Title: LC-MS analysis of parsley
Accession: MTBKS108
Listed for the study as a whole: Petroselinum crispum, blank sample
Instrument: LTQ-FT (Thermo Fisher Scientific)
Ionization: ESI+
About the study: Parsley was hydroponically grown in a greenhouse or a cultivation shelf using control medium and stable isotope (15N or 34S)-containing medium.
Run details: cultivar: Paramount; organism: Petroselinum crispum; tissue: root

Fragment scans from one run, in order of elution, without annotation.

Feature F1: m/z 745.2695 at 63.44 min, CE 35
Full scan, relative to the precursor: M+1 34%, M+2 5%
20-100%: 615.3526	598.3945	597.3765 | 0-20%: 728.4949	727.4741	616.3417	553.3998

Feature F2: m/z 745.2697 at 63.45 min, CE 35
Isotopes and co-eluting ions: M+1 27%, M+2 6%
20-100%: 615.3398	597.3582 | 0-20%: 727.3489	614.3436	596.3459	553.3871

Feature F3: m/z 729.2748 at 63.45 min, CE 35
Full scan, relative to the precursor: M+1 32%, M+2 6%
20-100%: 599.3885	598.5666 | 0-20%: 711.3499	581.3591	453.2615	452.4286	435.1889	365.3375	323.2115	277.1559

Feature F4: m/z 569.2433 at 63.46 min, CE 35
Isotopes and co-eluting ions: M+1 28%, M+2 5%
20-100%: 551.3627	421.2339 | 0-20%: 550.5821	493.3720	475.4810	439.2630	405.3030	403.2410	317.2091	275.2759

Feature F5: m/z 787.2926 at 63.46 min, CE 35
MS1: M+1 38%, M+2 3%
20-100%: 657.4261	656.6276 | 0-20%: 769.5135	711.4324	639.4363	581.4263	563.3254	511.4166	457.2903	329.3311

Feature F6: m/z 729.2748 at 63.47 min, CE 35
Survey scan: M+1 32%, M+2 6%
20-100%: 599.3329 | 0-20%: 711.4096	600.3694	581.3573	529.3299	453.2123	435.2372	365.3201	323.0931	277.2398

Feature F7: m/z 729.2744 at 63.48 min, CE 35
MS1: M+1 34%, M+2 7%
20-100%: 599.4154 | 0-20%: 711.4554	598.5122	581.3947	529.2924	453.2207	435.3052	365.3080	323.2014	277.1845

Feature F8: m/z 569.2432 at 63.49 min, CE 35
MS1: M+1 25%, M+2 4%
20-100%: 551.4338	439.1564	421.2333 | 0-20%: 550.4772	493.2936	475.4095	405.3157	403.3597	317.3488	275.2805

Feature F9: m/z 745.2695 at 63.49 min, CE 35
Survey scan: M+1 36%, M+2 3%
20-100%: 615.3305	597.3848 | 0-20%: 727.4569	614.3116	596.5934	553.5746	493.3365	381.1936

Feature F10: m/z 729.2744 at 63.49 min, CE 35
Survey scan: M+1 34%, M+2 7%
20-100%: 599.3339 | 0-20%: 711.4119	600.3320	581.3715	529.3334	453.1951	435.2168	365.2463	323.1314	277.2264

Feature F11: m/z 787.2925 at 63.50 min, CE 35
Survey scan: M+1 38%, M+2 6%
20-100%: 657.4058	656.5228	639.4265 | 0-20%: 769.4877	638.3408	587.3083	581.5376	511.4265	457.2159	329.3115

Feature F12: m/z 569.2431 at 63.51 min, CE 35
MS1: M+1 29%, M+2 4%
20-100%: 551.4172	421.3124 | 0-20%: 550.4998	493.3201	439.3528	405.3765	403.3443	275.2016	273.1514	180.9751

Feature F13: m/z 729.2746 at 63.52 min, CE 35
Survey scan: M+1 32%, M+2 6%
20-100%: 599.3973 | 0-20%: 711.4719	598.5648	581.4539	529.2217	453.2854	435.2437	365.3046	323.0107	277.1777

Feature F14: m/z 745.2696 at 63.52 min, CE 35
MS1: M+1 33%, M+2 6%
20-100%: 615.3163	597.3992 | 0-20%: 727.4085	726.4332	614.5006	596.6042	553.4818	493.3638	381.2049

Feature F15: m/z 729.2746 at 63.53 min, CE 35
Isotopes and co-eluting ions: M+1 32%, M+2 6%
20-100%: 599.3525 | 0-20%: 711.3654	600.3882	581.3773	529.3558	453.1784	435.2824	323.1825	277.2137	271.1955

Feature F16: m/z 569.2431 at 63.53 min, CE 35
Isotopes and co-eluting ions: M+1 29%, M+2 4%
20-100%: 551.3615	439.2480	422.3188	421.3149 | 0-20%: 552.3546	493.3419	475.3376	440.3412	405.3213	403.2962

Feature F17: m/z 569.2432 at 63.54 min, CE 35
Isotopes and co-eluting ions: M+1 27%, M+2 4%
20-100%: 551.3580	421.3205 | 0-20%: 550.4041	493.3033	475.5018	439.2543	405.3114	403.3134	335.1863	317.2398

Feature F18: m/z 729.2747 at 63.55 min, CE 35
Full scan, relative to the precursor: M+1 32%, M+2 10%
20-100%: 599.3654 | 0-20%: 711.3937	598.3420	581.3035	529.4161	453.2795	435.2880	323.2257	277.2763	271.2469

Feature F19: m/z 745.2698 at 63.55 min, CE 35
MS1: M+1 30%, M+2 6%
20-100%: 615.3550	614.6077	597.4139 | 0-20%: 727.3812	726.4036	596.3490	579.1777	553.4575	493.2648	381.2584

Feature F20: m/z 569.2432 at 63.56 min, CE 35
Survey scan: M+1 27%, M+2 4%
20-100%: 439.2674	422.3192	421.3021 | 0-20%: 552.4354	551.3573	493.3126	475.3569	440.2760	403.2852	277.1547

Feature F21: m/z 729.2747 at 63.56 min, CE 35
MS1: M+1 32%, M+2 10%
20-100%: 599.3471 | 0-20%: 711.3471	600.3472	581.3690	529.3085	453.1745	435.2214	365.2737	323.1464	277.2104

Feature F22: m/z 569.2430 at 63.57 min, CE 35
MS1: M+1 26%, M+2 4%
20-100%: 421.2530 | 0-20%: 551.4396	493.3627	475.2633	439.3170	403.2966	335.3044	277.1760	180.9590

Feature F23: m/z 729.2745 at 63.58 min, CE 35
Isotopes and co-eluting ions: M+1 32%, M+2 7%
20-100%: 599.3608	598.5675 | 0-20%: 711.4800	710.4310	581.4136	529.4111	453.2882	435.2401	323.2355	277.2062

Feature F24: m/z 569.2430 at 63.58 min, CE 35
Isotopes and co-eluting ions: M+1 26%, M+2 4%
20-100%: 439.2142	422.3083	421.3273 | 0-20%: 552.4218	551.3091	494.3080	493.2830	440.3072	335.2294	277.0507

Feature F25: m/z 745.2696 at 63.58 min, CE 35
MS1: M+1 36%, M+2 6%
20-100%: 615.3421	597.4050 | 0-20%: 727.4592	726.2920	616.4403	614.3253	596.4030	553.3807	493.4280	381.1760

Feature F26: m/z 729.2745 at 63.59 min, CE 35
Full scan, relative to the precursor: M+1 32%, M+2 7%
20-100%: 600.3642	599.3588 | 0-20%: 711.4213	581.4371	529.3166	453.2214	435.1856	365.3543	323.1051	277.2173

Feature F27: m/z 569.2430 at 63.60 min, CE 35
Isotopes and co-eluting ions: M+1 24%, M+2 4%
20-100%: 421.3139 | 0-20%: 551.3573	550.4619	493.3375	439.3175	438.2861	403.3951	335.2663	277.1707	181.0458

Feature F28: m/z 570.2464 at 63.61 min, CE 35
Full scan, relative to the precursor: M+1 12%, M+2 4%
20-100%: 422.3270	421.3055 | 0-20%: 552.4482	551.3205	493.3387	440.3387	439.2451	403.2384	335.2570	277.1411

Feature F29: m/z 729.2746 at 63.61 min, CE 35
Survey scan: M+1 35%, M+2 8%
20-100%: 599.3846	598.5480 | 0-20%: 711.3790	710.4455	581.3599	529.3548	453.3103	435.3314	323.1562	277.2413

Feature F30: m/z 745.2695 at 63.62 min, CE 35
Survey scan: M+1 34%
20-100%: 615.3197	597.3563	596.6141 | 0-20%: 727.4902	726.4002	614.3135	553.4221	552.8049	493.2581	381.2872
